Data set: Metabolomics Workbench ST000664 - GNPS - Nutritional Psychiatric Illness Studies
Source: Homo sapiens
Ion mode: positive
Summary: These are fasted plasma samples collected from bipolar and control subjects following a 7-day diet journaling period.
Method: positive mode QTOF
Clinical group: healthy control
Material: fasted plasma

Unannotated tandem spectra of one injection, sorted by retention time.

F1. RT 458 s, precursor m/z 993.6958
184.0731 (116), 798.6087 (11), 798.6396 (14), 799.6624 (999), 993.6876 (202)

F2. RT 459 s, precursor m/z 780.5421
146.9823 (32), 184.0740 (124), 307.2982 (32), 337.2699 (32), 363.2852 (52), 388.2912 (53), 389.3025 (542), 392.2935 (246), 417.3332 (55), 512.3096 (38), 575.4919 (62), 597.4786 (236), 639.5668 (999), 721.4706 (278), 762.5657 (51), 778.0918 (26)

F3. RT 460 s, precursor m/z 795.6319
184.0727 (22), 612.5625 (107), 736.5551 (205), 795.6259 (999)

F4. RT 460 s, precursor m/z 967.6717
184.0729 (157), 773.6458 (999), 799.6527 (10), 799.6736 (23), 967.6695 (223)

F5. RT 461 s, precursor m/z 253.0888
59.0635 (438), 88.9378 (19), 114.9521 (29), 116.9687 (637), 134.9793 (58), 152.9891 (24), 195.0361 (999), 253.0893 (117)

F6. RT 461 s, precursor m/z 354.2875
57.0713 (65), 59.0498 (50), 59.0560 (50), 87.0455 (222), 101.0972 (22), 103.0760 (999), 116.9658 (70), 119.0732 (47), 163.1376 (55), 175.1306 (505), 232.9878 (132), 233.9822 (132), 233.9949 (232), 294.0175 (130), 319.2264 (39), 337.2139 (278), 337.2527 (199)

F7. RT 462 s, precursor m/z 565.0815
116.9689 (35), 159.0134 (10), 195.0361 (262), 268.9474 (20), 294.9998 (11), 310.9901 (28), 329.0047 (107), 353.0465 (42), 371.0537 (999), 565.0742 (113)

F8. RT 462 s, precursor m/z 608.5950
59.0638 (559), 133.0860 (357), 311.2553 (485), 313.2715 (426), 496.2588 (909), 496.2838 (536), 550.4338 (81), 550.5464 (81), 552.3233 (999), 573.4771 (330), 590.5885 (167), 591.3514 (544)

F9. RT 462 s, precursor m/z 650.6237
59.0642 (176), 251.2414 (14), 262.2609 (14), 551.5469 (61), 632.5542 (22), 650.6141 (999)

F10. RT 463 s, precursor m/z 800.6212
86.0980 (15), 125.0005 (29), 184.0733 (999), 185.0763 (234), 782.6563 (84), 798.0958 (46)

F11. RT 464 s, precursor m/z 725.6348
59.0627 (65), 423.3087 (8), 542.5011 (22), 643.4993 (46), 643.5221 (24), 643.5543 (10), 665.4814 (20), 666.4429 (10), 666.4785 (45), 667.4781 (50), 725.6316 (999)

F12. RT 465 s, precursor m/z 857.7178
184.0735 (169), 195.0368 (14), 799.6611 (999), 857.7103 (150)
